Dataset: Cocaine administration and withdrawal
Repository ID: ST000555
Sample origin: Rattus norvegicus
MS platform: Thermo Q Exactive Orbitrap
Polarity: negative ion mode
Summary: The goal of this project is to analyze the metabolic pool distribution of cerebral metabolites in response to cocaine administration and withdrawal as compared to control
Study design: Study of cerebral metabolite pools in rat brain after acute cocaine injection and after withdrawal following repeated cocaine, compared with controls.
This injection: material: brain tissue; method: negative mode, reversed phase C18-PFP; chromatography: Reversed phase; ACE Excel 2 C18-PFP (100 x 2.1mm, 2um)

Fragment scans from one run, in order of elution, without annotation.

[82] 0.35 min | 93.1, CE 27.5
92.9 / 10000; 92.0 / 495

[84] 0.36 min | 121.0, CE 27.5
120.9 / 10000; 93.0 / 78; 77.0 / 521

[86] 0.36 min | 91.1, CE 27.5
91.0 / 10000; 89.0 / 308; 71.0 / 511; 59.0 / 452

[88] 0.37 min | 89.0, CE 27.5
89.0 / 10000

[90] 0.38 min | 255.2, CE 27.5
255.2 / 2522; 246.9 / 979; 236.8 / 10000; 210.5 / 641

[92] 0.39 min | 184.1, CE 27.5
167.2 / 2754; 166.1 / 674; 165.1 / 8545; 156.9 / 1053; 155.2 / 1432; 144.9 / 654; 141.3 / 1158; 140.7 / 1986; 139.0 / 10000; 127.1 / 1141; 124.2 / 1602; 123.1 / 727; 122.4 / 648; 113.1 / 1642; 101.0 / 910; 98.1 / 681; 89.0 / 5249; 69.1 / 1832

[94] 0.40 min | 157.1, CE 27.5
157.1 / 10000; 139.1 / 778; 129.0 / 67; 128.1 / 97; 114.1 / 162; 113.1 / 700; 112.2 / 252; 110.9 / 119; 101.0 / 104; 95.0 / 182; 80.7 / 112

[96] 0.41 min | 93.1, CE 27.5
93.0 / 10000; 92.0 / 163

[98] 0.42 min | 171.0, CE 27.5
171.2 / 10000; 154.0 / 177; 153.1 / 1155; 151.9 / 481; 143.2 / 117; 127.0 / 1428; 126.1 / 602; 125.0 / 876; 113.0 / 78; 109.0 / 397; 99.0 / 439; 97.1 / 165; 82.9 / 313

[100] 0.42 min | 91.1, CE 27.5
91.0 / 10000; 88.9 / 343; 71.0 / 636; 59.0 / 577

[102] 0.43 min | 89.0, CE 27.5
88.9 / 10000; 87.8 / 438

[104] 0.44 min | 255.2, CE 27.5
255.2 / 4902; 247.0 / 1539; 245.5 / 1855; 238.1 / 1586; 236.8 / 10000; 233.6 / 448; 210.9 / 2463

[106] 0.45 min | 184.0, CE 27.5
184.2 / 1150; 167.1 / 1686; 166.1 / 1037; 165.0 / 4141; 155.1 / 1163; 141.0 / 848; 139.9 / 1448; 139.1 / 10000; 125.2 / 551; 112.2 / 665; 111.5 / 643; 109.0 / 447; 101.2 / 973; 96.7 / 670; 89.0 / 7534; 85.8 / 512; 72.9 / 555; 71.1 / 871

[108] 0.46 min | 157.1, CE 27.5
157.0 / 10000; 138.9 / 767; 129.9 / 115; 129.0 / 277; 117.0 / 102; 113.9 / 84; 113.0 / 917; 112.0 / 63; 110.8 / 108; 100.2 / 181; 94.9 / 134; 84.9 / 113; 70.6 / 140

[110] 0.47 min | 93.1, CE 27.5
92.9 / 10000

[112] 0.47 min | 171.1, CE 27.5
171.1 / 10000; 154.0 / 991; 153.0 / 1772; 152.0 / 206; 140.9 / 175; 128.1 / 252; 127.1 / 1847; 126.2 / 703; 125.1 / 511; 111.9 / 119; 108.9 / 396; 106.1 / 88; 101.3 / 170; 97.0 / 127; 83.1 / 245

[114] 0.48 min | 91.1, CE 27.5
90.9 / 10000; 89.0 / 366; 70.9 / 706; 58.9 / 327

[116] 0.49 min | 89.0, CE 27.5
89.0 / 10000

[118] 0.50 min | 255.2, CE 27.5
255.1 / 1759; 247.4 / 971; 246.2 / 815; 244.9 / 942; 237.7 / 762; 236.8 / 10000; 211.1 / 479; 209.0 / 749

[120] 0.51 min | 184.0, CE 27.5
169.0 / 1025; 165.9 / 852; 164.9 / 7275; 154.8 / 2905; 147.1 / 522; 145.9 / 645; 140.1 / 657; 138.9 / 10000; 101.2 / 509; 97.8 / 893; 88.9 / 6392

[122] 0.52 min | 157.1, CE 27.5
157.1 / 10000; 139.1 / 566; 126.9 / 116; 116.8 / 114; 113.0 / 846; 112.0 / 182; 111.1 / 323; 101.1 / 93; 98.9 / 108; 98.0 / 90; 87.0 / 108

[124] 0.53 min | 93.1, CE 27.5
92.9 / 10000

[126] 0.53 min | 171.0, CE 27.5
171.0 / 10000; 153.1 / 2156; 142.8 / 197; 130.0 / 245; 128.0 / 486; 127.0 / 3823; 126.3 / 460; 125.0 / 474; 123.1 / 254; 109.2 / 396

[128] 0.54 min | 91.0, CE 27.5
90.9 / 10000; 89.0 / 270; 70.9 / 637; 58.8 / 393

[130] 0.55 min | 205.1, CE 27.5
186.9 / 7769; 161.0 / 420; 125.0 / 10000

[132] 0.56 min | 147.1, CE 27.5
147.0 / 508; 128.9 / 10000

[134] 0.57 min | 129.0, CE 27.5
128.9 / 10000; 101.0 / 1149; 85.0 / 807

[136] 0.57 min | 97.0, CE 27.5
97.0 / 10000; 79.0 / 135

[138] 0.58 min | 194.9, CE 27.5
177.0 / 10000

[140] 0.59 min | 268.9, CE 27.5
251.0 / 476; 171.0 / 10000

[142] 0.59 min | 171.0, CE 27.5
171.0 / 577; 78.9 / 10000

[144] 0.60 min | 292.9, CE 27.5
195.0 / 10000

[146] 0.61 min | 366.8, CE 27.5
268.9 / 10000

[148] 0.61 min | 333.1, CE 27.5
240.9 / 6450; 152.9 / 10000

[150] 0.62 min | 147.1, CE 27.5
147.1 / 1003; 128.9 / 1417; 127.9 / 10000; 102.0 / 533

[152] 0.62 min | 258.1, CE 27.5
239.0 / 1543; 170.9 / 10000

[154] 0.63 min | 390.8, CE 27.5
333.1 / 1638; 195.0 / 10000

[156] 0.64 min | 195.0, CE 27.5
176.9 / 4124; 158.9 / 1577; 129.0 / 10000; 99.0 / 446

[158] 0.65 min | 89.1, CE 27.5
89.0 / 10000; 88.2 / 1230

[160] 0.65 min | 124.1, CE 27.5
124.1 / 10000

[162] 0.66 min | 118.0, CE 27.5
117.9 / 10000; 74.0 / 784; 72.9 / 162

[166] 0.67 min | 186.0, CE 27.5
168.1 / 3433; 167.0 / 10000; 166.0 / 4534; 149.0 / 1383; 148.0 / 3740; 147.0 / 4087; 146.0 / 1144; 140.9 / 1329; 124.0 / 2896; 123.0 / 1342; 121.9 / 1669; 118.0 / 3743; 116.0 / 1400; 93.0 / 1693; 92.0 / 2153; 91.0 / 1219; 89.0 / 1324; 87.9 / 2363

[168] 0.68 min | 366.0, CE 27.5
306.1 / 671; 282.1 / 440; 280.0 / 514; 276.0 / 773; 246.1 / 463; 185.9 / 2162; 185.0 / 2771; 184.1 / 687; 179.0 / 10000

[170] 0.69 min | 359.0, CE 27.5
340.8 / 710; 314.9 / 2015; 314.0 / 883; 296.9 / 934; 288.9 / 1737; 275.0 / 3325; 273.9 / 10000; 273.0 / 3743; 268.9 / 1149; 242.1 / 1545; 239.1 / 1161; 221.0 / 1997; 220.4 / 783; 219.1 / 696; 209.0 / 931; 179.0 / 3518; 174.9 / 780; 171.0 / 1316

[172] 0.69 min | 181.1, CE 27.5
163.0 / 10000; 162.0 / 3984; 161.0 / 1682; 149.0 / 1305; 144.0 / 1798; 143.0 / 1779; 131.0 / 2057; 119.0 / 4910; 114.9 / 1604; 112.9 / 1738; 101.0 / 5894; 100.1 / 462; 89.0 / 4321; 85.0 / 411; 73.0 / 753; 71.0 / 878; 59.0 / 535

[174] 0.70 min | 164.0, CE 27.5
164.0 / 2725; 145.0 / 449; 100.0 / 10000; 62.9 / 6685

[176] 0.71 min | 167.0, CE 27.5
166.9 / 10000; 124.0 / 4153

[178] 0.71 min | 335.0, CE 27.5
167.1 / 10000

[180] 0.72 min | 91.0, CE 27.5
91.1 / 10000; 89.1 / 289; 71.0 / 362; 59.1 / 211

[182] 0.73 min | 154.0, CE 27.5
154.0 / 10000; 137.0 / 1862; 136.0 / 1848; 118.0 / 75; 110.0 / 172; 109.0 / 146; 93.0 / 113

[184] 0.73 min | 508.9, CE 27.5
166.9 / 10000

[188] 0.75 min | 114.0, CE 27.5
114.1 / 10000

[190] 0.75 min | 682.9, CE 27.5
622.9 / 1249; 340.9 / 10000; 323.1 / 492; 280.7 / 461; 221.1 / 458

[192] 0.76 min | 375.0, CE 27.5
154.1 / 10000

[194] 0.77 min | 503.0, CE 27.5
485.1 / 5610; 484.4 / 1567; 467.0 / 484; 425.0 / 10000; 280.8 / 2800; 262.8 / 1543; 221.1 / 2161; 179.0 / 1230

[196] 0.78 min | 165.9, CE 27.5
165.9 / 10000; 149.1 / 158; 147.1 / 90; 124.0 / 1660; 121.0 / 165; 107.0 / 734; 101.9 / 300

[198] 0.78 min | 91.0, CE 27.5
91.1 / 10000; 89.0 / 180; 71.0 / 335; 59.1 / 230

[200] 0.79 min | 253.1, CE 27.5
178.9 / 10000; 160.9 / 4648; 151.1 / 928; 149.0 / 740; 142.9 / 4260; 131.0 / 1404; 119.0 / 3118; 113.0 / 2866; 101.0 / 3704; 91.0 / 1041; 89.0 / 2421; 87.0 / 408

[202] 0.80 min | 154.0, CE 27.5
154.0 / 10000; 137.1 / 2075; 136.0 / 2048; 110.1 / 187; 109.0 / 235; 107.9 / 112; 93.0 / 130

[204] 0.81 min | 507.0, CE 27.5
253.1 / 10000
